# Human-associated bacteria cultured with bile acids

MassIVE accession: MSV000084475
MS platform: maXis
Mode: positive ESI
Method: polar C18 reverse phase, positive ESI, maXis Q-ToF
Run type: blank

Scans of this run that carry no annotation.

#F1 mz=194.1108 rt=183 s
mz,intensity
180.1047,12
172.9509,11
152.9365,12
149.9387,12
139.9658,17
138.9248,11
136.0441,23
135.0429,100
111.0948,10
109.9253,9
107.0504,72
104.0095,11
98.9871,12
91.0538,12

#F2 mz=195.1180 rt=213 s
mz,intensity
181.0637,7
175.0077,6
168.9279,5
168.8568,6
156.9365,6
156.8902,5
154.0726,11
150.1011,6
147.9724,8
135.0776,7
135.0468,100
107.0504,41
93.0714,6
84.9592,14

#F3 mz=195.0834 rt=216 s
mz,intensity
187.9292,11
174.0514,11
154.9424,18
138.0274,12
136.9344,26
135.0437,99
131.0871,11
128.9519,11
126.9699,13
124.1103,13
115.0088,14
109.9605,11
108.0528,11
107.0483,100

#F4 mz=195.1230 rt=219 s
mz,intensity
195.1214,12
191.9370,7
181.1353,6
176.8943,15
171.9198,7
141.0058,9
139.0550,7
136.9311,17
135.0438,100
123.0812,7
107.0502,82
98.9738,7
97.9748,10
94.9462,7

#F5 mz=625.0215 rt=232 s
mz,intensity
623.0308,15
622.0284,100
558.0185,3
540.0068,12
477.9870,5
475.9954,3
393.9735,4

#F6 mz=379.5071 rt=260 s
mz,intensity
332.2238,38
331.2177,100
313.2115,47
296.2042,22
277.8191,24
275.8343,24
204.8848,24
194.9182,22
146.8613,21
133.9705,56
115.9590,77
98.9841,28
84.9603,45
81.0705,31

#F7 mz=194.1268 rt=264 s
mz,intensity
174.9730,10
143.9487,12
136.0489,26
135.0446,100
131.9189,11
128.9559,10
115.9590,14
114.9472,8
107.0510,76
103.0364,9
101.9381,11
92.9001,14
85.9469,9
82.9322,9

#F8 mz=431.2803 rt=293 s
mz,intensity
431.2755,100
389.7334,13
375.3868,11
373.1422,12
364.8888,12
354.9421,13
332.9753,12
332.8319,11
319.2504,10
276.8728,10
190.0449,11
163.0747,11
158.9598,11
139.0087,11

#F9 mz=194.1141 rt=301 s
mz,intensity
178.9180,11
174.8947,11
170.9523,15
170.9193,13
168.9266,12
162.0451,12
151.0456,11
149.9423,11
143.0066,10
136.0481,13
135.0446,100
134.0319,11
107.0513,45
83.0845,11

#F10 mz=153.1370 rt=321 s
mz,intensity
153.1393,100
141.0598,8
136.9315,8
130.9444,9
111.0938,12
110.0674,6
108.9671,9
96.0811,14
92.8997,11

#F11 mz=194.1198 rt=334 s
mz,intensity
194.1164,13
190.9225,8
189.0478,6
152.0985,10
149.0607,9
148.0048,8
135.0446,100
131.9161,9
128.0027,7
113.9601,7
107.0500,68
105.0709,8
99.1004,7
95.0484,16

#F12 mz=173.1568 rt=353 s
mz,intensity
149.9371,19
148.9774,12
133.9608,9
133.9274,7
131.9328,31
125.9617,9
118.9128,9
108.9131,12
104.0110,9
97.0839,10
96.9371,7
92.9006,50
91.9348,10
90.9040,100

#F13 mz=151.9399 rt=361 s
mz,intensity
137.1071,51
111.0903,50
107.9491,56
102.9483,44
97.0838,27
97.0630,51
96.0823,100
90.9019,43

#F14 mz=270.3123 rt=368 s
mz,intensity
270.3148,100
259.0477,5
242.2531,4
213.1376,5
212.1421,4
211.0356,4
195.8288,7
188.8891,4
186.2201,21
174.9016,5
170.9664,4
156.8889,4
136.0632,5
135.9643,4

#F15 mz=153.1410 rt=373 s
mz,intensity
153.1401,100
133.9796,6
125.9403,11
125.1079,4
124.9626,8
113.9646,7
111.0976,5
109.0692,14
108.9629,7
96.0801,12

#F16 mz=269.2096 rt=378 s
mz,intensity
256.1349,8
239.1426,8
220.9083,7
218.8672,9
211.0337,6
206.0898,12
204.1331,8
186.2213,100
186.1334,9
156.8901,7
138.0987,7
131.0492,11
119.0476,6
83.0904,12

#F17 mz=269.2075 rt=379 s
mz,intensity
253.1660,18
245.0851,13
217.8970,14
202.9529,18
193.0444,18
186.2241,100
167.0226,19
151.0065,15
150.0356,19
136.1176,16
125.0867,23
98.9861,19
95.0885,13
95.0144,15

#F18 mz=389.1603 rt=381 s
mz,intensity
324.0789,24
323.0728,49
307.0481,19
305.0594,33
289.0526,23
288.0562,21
287.0525,96
251.0560,14
248.0454,28
247.0470,100
229.0350,82
212.0154,10
211.0271,52
91.0548,67

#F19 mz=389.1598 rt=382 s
mz,intensity
323.0762,34
287.0509,20
271.0226,9
249.0470,15
248.0516,13
247.0444,100
231.0393,12
230.0399,17
229.0362,39
228.8502,10
220.0046,9
172.9888,9
141.0541,9
91.0542,29

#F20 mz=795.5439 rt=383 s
mz,intensity
795.5527,79
718.1478,8
679.0109,6
610.9871,7
539.5182,21
538.5222,100
520.5040,8
518.5036,7
451.5220,10
393.2168,8
184.8881,9
181.0466,17
115.9671,9
82.9479,8

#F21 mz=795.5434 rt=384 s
mz,intensity
795.5456,100
540.5353,6
539.5200,31
538.5184,65
520.5128,10
500.9758,5
377.2648,6
312.2979,10
310.2753,7
287.1526,7
255.9046,6
200.9532,5
167.9508,6
117.9605,5

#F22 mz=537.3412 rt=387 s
mz,intensity
537.3402,100
359.0430,8
352.7614,9
313.1524,7
301.8705,10
287.1435,13
244.1273,13
237.1358,14
219.0172,8
184.0735,12
184.0259,7
176.9821,8
128.9533,8
103.0213,8

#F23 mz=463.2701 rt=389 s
mz,intensity
463.2674,100
461.2881,11
441.1127,7
393.3187,10
387.8085,8
361.9914,6
359.0280,7
271.8793,10
270.8423,8
235.1578,7
234.9924,8
184.9494,8
171.0640,7
121.0683,10

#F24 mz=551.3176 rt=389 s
mz,intensity
551.3216,100
548.3645,9
451.0690,8
432.6975,10
360.0786,8
345.1622,8
259.1069,8
226.9048,10
216.1031,8
164.9306,9
133.0934,11
124.0137,14
115.9638,16
109.1046,10

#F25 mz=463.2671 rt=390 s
mz,intensity
463.2624,100
421.8381,13
403.2486,11
401.7868,11
360.2253,15
359.2165,15
307.2475,13
266.9570,10
258.8116,10
229.1444,11
184.8885,10
184.0683,11
168.9720,12
119.0880,12

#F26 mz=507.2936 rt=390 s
mz,intensity
507.2994,100
505.2971,8
489.1606,5
447.2629,8
425.8314,5
405.3402,5
403.2424,7
403.1566,5
225.9616,7
200.8985,7
171.0643,6
153.0544,7
117.9386,5
91.0547,9

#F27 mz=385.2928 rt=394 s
mz,intensity
385.2902,100
299.0620,16
283.0369,4
281.0512,4
267.0038,4
225.0444,43
223.0651,13
197.1072,3
185.8933,4
169.0417,3
167.0557,7
149.0413,4
115.9668,5
111.0132,4

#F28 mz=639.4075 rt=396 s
mz,intensity
639.4071,100
637.0818,4
636.4187,4
557.3448,5
503.1488,5
485.2890,4
366.9757,4
310.8412,4
287.1526,8
284.8199,5
281.2065,4
185.8892,4
175.0354,4
142.0623,5

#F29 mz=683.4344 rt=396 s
mz,intensity
683.4353,100
681.4432,6
516.2176,7
475.2052,6
422.2845,7
414.7609,6
400.8100,6
377.1580,6
374.3140,7
355.2852,9
354.1110,6
203.0052,7
162.0861,8
108.0544,6

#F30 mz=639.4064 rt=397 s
mz,intensity
639.4107,100
637.1101,13
573.8275,11
506.0815,9
491.2305,9
451.2371,13
396.2468,8
375.0508,10
362.7660,9
244.0784,8
242.8508,9
214.1267,13
184.0799,10
90.9791,9

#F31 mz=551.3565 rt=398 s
mz,intensity
551.3583,100
371.1621,10
317.2147,6
312.1480,12
298.3489,11
291.8994,7
268.2557,9
259.0061,6
244.8767,6
167.0456,9
135.1180,8
119.0659,9
91.0533,8
80.9459,8

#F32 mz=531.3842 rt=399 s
mz,intensity
531.3856,100
529.3679,12
528.5008,11
475.1038,9
403.0713,9
393.9543,8
377.9374,8
364.0766,8
360.9492,10
326.2439,8
283.2809,9
211.0788,8
147.1114,8
140.0664,12

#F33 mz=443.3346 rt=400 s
mz,intensity
443.3333,100
441.3207,2
373.1807,2
320.3690,1
299.1407,2
282.9608,2
282.1219,2
276.0150,2
255.0702,2
182.8947,2
181.0823,1
168.9744,1
123.0249,1
90.9754,2

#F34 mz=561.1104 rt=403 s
mz,intensity
561.1089,100
559.5206,9
559.4785,6
559.3721,8
543.3297,7
451.2119,7
346.7849,8
344.9357,9
300.1602,8
293.1671,6
288.1489,9
198.0315,10
179.1009,8
159.0940,6

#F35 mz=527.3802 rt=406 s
mz,intensity
525.3253,100
383.2012,29
383.0658,27
371.9085,25
327.2017,25
310.7821,20
308.8655,22
275.9374,25
209.0817,24
184.8922,32
183.0513,23
181.0549,21
153.0224,36
89.0655,28

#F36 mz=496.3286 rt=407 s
mz,intensity
496.3343,100
494.2240,9
493.3022,9
457.3176,7
451.2682,10
379.7490,7
377.1813,10
375.2494,10
343.1598,13
285.0452,7
226.9537,8
195.0215,7
115.9657,7
89.0565,8

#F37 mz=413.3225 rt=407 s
mz,intensity
413.3260,100
369.2395,7
357.2876,8
297.1327,7
249.2168,7
209.0835,8
199.0315,5
169.0538,6
162.9089,5
154.0619,6
135.0775,8
119.0862,13
110.0624,6
78.9856,7

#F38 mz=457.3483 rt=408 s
mz,intensity
457.3480,100
455.3464,14
385.1692,8
377.2695,9
254.9354,9
230.2124,14
213.2008,11
212.2023,13
189.0110,10
185.0775,10
184.8878,13
184.0688,12
174.0040,9
80.9493,8

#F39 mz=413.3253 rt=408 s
mz,intensity
413.3221,100
411.3061,12
330.8232,6
330.1911,7
320.7997,5
311.1922,6
309.8030,6
295.1127,5
191.0285,6
185.8881,6
184.8948,6
163.0296,5
121.0271,5
80.9468,5

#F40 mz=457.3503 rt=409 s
mz,intensity
457.3461,100
384.8824,8
320.7994,7
255.0030,6
251.0402,7
240.2315,10
226.1760,6
212.1975,12
210.1827,7
202.8973,6
184.0714,7
126.9668,6
117.9604,6
95.0880,13

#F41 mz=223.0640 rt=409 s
mz,intensity
211.0191,26
210.0176,26
209.0166,81
207.8757,22
207.0313,67
191.0020,100
177.9580,21
172.1351,19
155.9780,67
141.9624,33
137.9643,46
102.9487,27
98.9843,20
96.9389,45

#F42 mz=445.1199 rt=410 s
mz,intensity
443.3334,100
432.1385,6
361.3223,7
343.0185,7
341.0187,6
334.1029,5
333.2046,6
323.0056,8
281.0558,6
278.1495,8
184.8853,6
184.0669,16
182.8906,6
108.9947,6

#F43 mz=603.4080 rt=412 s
mz,intensity
603.4086,100
601.3900,12
601.3390,16
483.4020,12
475.2555,10
469.2071,14
448.3111,14
437.1964,18
352.8151,12
285.8194,12
270.0080,13
208.9729,12
126.9762,11
122.9482,28

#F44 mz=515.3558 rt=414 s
mz,intensity
515.3586,100
513.3781,23
493.2498,8
389.2456,7
350.2536,9
290.8494,9
283.2650,7
264.9248,10
257.2678,12
237.0851,14
219.0854,7
209.0798,7
81.0192,8
80.9477,11

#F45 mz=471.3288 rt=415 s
mz,intensity
471.3261,100
353.2675,16
317.2119,8
275.1154,10
241.2305,8
209.0866,10
196.9225,8
183.0169,7
167.1436,9
161.1300,8
135.0041,8
128.9564,9
97.0680,10
82.9449,13

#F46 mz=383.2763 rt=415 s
mz,intensity
383.2801,100
329.1353,9
296.2272,9
267.1579,11
225.0955,8
217.0029,11
216.1557,14
206.0380,9
194.7752,9
190.9213,8
185.0157,10
169.0496,10
167.1135,11
93.0698,9

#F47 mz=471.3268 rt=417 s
mz,intensity
471.3266,100
469.3078,28
437.3110,9
394.1974,9
363.8504,8
273.0461,9
268.0296,8
240.2327,23
223.0963,14
197.9866,8
147.0059,7
142.9538,9
90.9759,9
84.0889,7

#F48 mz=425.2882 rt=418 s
mz,intensity
425.2856,68
316.1294,26
315.1201,100
299.1659,14
276.1565,16
237.1113,13
194.0503,20
188.9456,13
186.9959,16
114.0902,16
100.0294,18
97.1065,15
90.9779,14
86.0959,14

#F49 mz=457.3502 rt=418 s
mz,intensity
457.3515,100
455.2818,17
411.1051,9
373.0290,8
361.0220,9
315.1542,13
297.1234,9
209.0770,9
204.9236,9
193.0183,13
184.8898,32
184.0692,20
182.0182,11
123.0406,9

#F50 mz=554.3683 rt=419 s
mz,intensity
554.3751,100
552.3839,11
551.6334,25
526.6885,10
513.3546,11
400.1998,13
313.1917,11
311.2968,47
305.1460,11
283.2629,24
201.1068,12
195.1039,10
184.8880,17
155.0643,12

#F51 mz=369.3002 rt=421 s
mz,intensity
369.2968,100
339.1765,4
331.2546,4
284.0426,3
283.2648,4
281.0505,6
206.1150,3
191.1436,3
184.8916,7
181.0815,5
173.0934,7
139.0772,3
109.0995,5
86.0662,7
